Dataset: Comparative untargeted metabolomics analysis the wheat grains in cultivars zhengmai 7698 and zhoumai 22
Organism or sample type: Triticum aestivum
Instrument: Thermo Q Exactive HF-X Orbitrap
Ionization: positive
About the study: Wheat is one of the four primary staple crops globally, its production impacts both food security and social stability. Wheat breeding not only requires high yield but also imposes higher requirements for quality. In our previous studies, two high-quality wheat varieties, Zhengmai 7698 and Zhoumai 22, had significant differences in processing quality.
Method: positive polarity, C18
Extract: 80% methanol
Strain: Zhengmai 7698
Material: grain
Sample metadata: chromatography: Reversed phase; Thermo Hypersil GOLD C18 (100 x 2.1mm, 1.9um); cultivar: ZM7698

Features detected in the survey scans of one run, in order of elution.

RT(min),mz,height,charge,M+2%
11.12,516.4776,5.0e6,-,-
11.12,324.3259,3.8e6,-,-
11.12,185.0422,3.7e6,-,-
11.12,679.5112,3.3e6,-,-
11.13,158.9641,2.4e7,-,-
11.13,498.9011,1.3e7,-,-
11.13,427.3571,1.0e7,1,-
11.13,435.3233,1.0e7,1,-
11.13,657.4988,8.3e6,-,-
11.13,197.0785,6.8e6,-,-
11.13,687.4801,5.7e6,1,-
11.13,774.5942,5.6e6,-,-
11.13,538.5921,4.8e6,-,-
11.13,157.0835,4.4e6,-,-
11.13,519.4384,4.2e6,-,-
11.14,163.0130,1.4e7,-,-
11.14,407.3494,4.3e6,-,-
11.14,393.3512,3.6e6,-,-
11.14,795.5702,3.5e6,-,-
11.15,815.5264,8.4e6,1,-
11.15,373.2686,4.9e6,-,-
11.15,877.4810,4.1e6,1,-
11.15,855.4986,3.9e6,1,-
11.16,577.5189,1.4e7,1,-
11.16,441.2975,7.6e6,1,-
11.16,880.7446,6.2e6,-,-
11.16,1029.5726,3.5e6,-,-
11.17,590.1956,1.4e7,1,-
11.17,172.0944,9.4e6,-,-
11.17,335.2578,8.9e6,-,-
11.17,106.8404,8.2e6,-,-
11.17,631.4904,7.8e6,1,-
11.17,183.0629,7.0e6,-,-
11.17,965.6990,5.4e6,-,-
11.17,941.6991,5.0e6,1,-
11.17,199.0578,4.0e6,-,-
11.17,489.2794,3.5e6,-,-
11.17,429.3727,3.5e6,-,-
11.17,1015.4714,3.4e6,-,-
11.18,298.3103,2.2e7,1,-
11.18,308.2947,9.8e6,1,-
11.18,597.4872,7.7e6,1,-
11.18,106.9519,4.4e6,-,-
11.19,754.5373,2.4e7,1,-
11.19,1199.7729,1.4e7,1,43
11.19,702.3202,1.3e7,1,-
11.19,320.2923,1.2e7,1,-
11.19,801.4780,9.2e6,-,-
11.19,469.3650,7.5e6,1,-
11.19,967.7154,7.1e6,1,-
11.19,956.6337,5.4e6,1,-
11.19,106.8427,5.1e6,-,-
11.19,355.2819,3.5e6,-,-
11.19,939.6857,3.4e6,-,-
11.20,870.5391,5.9e6,-,-
11.20,761.5541,5.3e6,-,-
11.20,907.6985,4.7e6,1,-
11.20,923.6959,4.6e6,-,-
11.20,1194.8206,4.1e6,1,-
11.20,950.7134,3.8e6,-,-
11.20,438.3458,3.5e6,-,-
11.20,776.5181,3.4e6,-,-
11.21,375.3256,2.5e7,1,-
11.21,814.6308,1.8e7,1,-
11.21,339.2894,1.2e7,1,-
11.21,926.7131,4.1e6,-,-
11.21,221.6278,3.9e6,-,-
11.21,882.2760,3.4e6,-,-
11.22,818.5250,1.7e7,-,-
11.22,602.5224,1.1e7,-,-
11.22,647.4847,8.7e6,1,-
11.22,684.6493,8.1e6,1,-
11.22,416.3645,7.2e6,-,-
11.22,409.2598,7.0e6,2,-
11.22,722.5123,6.2e6,1,-
11.22,237.0794,5.8e6,-,-
11.22,779.5667,4.3e6,-,-
11.22,203.0527,4.1e6,-,-
11.23,324.2897,5.7e6,-,-
11.23,828.5364,4.6e6,-,-
11.23,1107.8024,4.4e6,1,-
11.23,651.4595,3.6e6,-,-
11.23,533.2049,3.3e6,-,-
11.24,760.3011,2.4e7,1,-
11.24,397.2300,1.3e7,1,-
11.24,869.5356,1.1e7,-,-
11.24,177.0547,6.9e6,-,-
11.24,355.2515,6.1e6,-,-
11.24,387.2781,5.4e6,-,-
11.24,457.2322,3.8e6,-,-
11.24,404.3291,3.5e6,-,-
11.25,465.2175,1.2e7,1,-
11.25,925.7085,7.3e6,-,-
11.25,819.5246,7.1e6,-,-
11.25,215.1255,6.7e6,-,-
11.25,790.5616,5.9e6,1,-
11.25,801.6618,4.8e6,1,-
11.25,607.4916,4.3e6,-,-
11.25,823.5308,4.3e6,1,-
11.25,1258.0125,3.9e6,1,-
11.25,836.6140,3.6e6,-,-
11.25,601.1918,3.3e6,-,-
11.26,403.3268,7.6e6,-,-
11.26,812.5421,6.0e6,1,-
11.26,801.3606,4.7e6,-,-
11.26,801.4091,4.1e6,-,-
11.26,669.1785,3.3e6,-,-
11.27,735.5724,2.0e7,1,-
11.27,634.5402,1.8e7,1,-
11.28,879.4963,2.0e7,-,-
11.28,758.5024,1.1e7,-,-
11.28,451.3179,8.3e6,1,-
11.28,441.3336,8.1e6,1,-
11.28,774.5608,6.5e6,1,-
11.28,1086.8049,6.2e6,1,-
11.28,832.5787,5.7e6,-,-
11.28,419.3516,5.1e6,-,-
11.28,221.6299,4.9e6,-,-
11.28,1256.0012,4.1e6,1,-
11.28,835.5295,4.0e6,-,-
11.28,822.5614,3.8e6,-,-
11.28,706.6326,3.7e6,-,-
11.29,522.5970,1.7e7,1,-
11.29,646.4740,6.4e6,-,-
11.29,760.5112,5.2e6,-,-
11.29,573.4122,5.1e6,1,-
11.30,437.3390,3.7e6,-,-
11.31,655.4675,1.5e7,1,18
11.31,633.5072,1.0e7,1,-
11.31,880.5006,8.8e6,1,-
11.31,284.2946,8.1e6,1,-
11.31,947.4848,4.8e6,1,-
11.31,852.4731,4.6e6,-,-
11.31,1204.0562,3.9e6,1,61
11.31,408.9188,3.6e6,-,-
11.32,425.3411,1.0e7,-,-
11.32,759.6362,9.4e6,-,-
11.32,859.5292,9.3e6,1,-
11.32,977.5789,4.4e6,-,-
11.32,124.9999,4.3e6,-,-
11.32,689.4726,4.1e6,1,-
11.32,758.9455,4.0e6,-,-
11.32,854.5504,3.9e6,-,-
11.33,447.3232,7.3e6,1,-
11.33,833.5371,6.0e6,-,-
11.33,723.4817,4.2e6,-,-
11.33,759.4662,3.9e6,-,-
11.34,204.9571,5.4e6,-,-
11.34,1397.0576,4.8e6,1,57
11.34,1431.0642,4.5e6,1,-
11.35,272.9443,8.5e6,-,-
11.35,758.4409,7.1e6,1,-
11.35,340.9317,4.5e6,-,-
11.35,426.3447,3.3e6,-,-
11.36,722.4803,1.5e7,-,-
11.36,916.5246,8.9e6,1,-
11.36,770.0558,8.0e6,-,-
11.36,758.4189,3.7e6,-,-
11.37,758.6321,1.9e7,-,-
11.37,968.6340,1.6e7,1,10
11.37,758.4866,1.6e7,1,-
11.37,1159.3316,1.1e7,2,-
11.37,766.5785,9.7e6,1,-
11.37,780.4655,9.7e6,1,-
11.37,780.6179,8.0e6,-,-
11.37,984.5122,3.7e6,1,-
11.37,1193.3265,3.5e6,2,-
11.38,781.0520,1.9e7,1,-
11.38,391.2741,9.8e6,1,-
11.38,955.5967,7.0e6,1,-
11.38,911.5675,3.4e6,1,-
11.39,796.5231,2.1e7,1,19
11.39,335.2431,4.6e6,-,-
11.40,817.5430,2.3e7,1,15
11.40,780.4823,5.7e6,-,-
11.41,826.5457,3.8e6,-,-
11.41,758.7416,3.3e6,-,-
11.42,390.7728,1.7e7,1,-
11.43,141.0310,1.2e7,-,-
11.43,137.0659,6.2e6,-,-
11.43,120.0270,3.5e6,-,-
11.44,133.0025,6.7e6,-,-
11.44,166.0615,3.8e6,-,-
11.44,960.6628,3.4e6,-,-
11.45,758.4630,6.6e6,1,-
11.45,758.6961,5.5e6,-,-
11.46,411.3252,2.3e7,1,-
11.46,288.9219,1.5e7,-,-
11.46,620.5321,1.4e7,-,-
11.46,191.1068,1.3e7,-,-
11.46,339.2894,1.3e7,1,-
11.46,432.2998,1.1e7,-,-
11.46,410.3175,1.0e7,-,-
11.46,758.5035,8.8e6,-,-
11.46,721.1849,8.3e6,1,48
11.46,151.0754,6.7e6,-,-
11.46,111.0208,6.6e6,-,-
11.46,107.2883,5.8e6,-,-
11.46,716.2286,4.5e6,-,-
11.46,107.2907,3.5e6,-,-
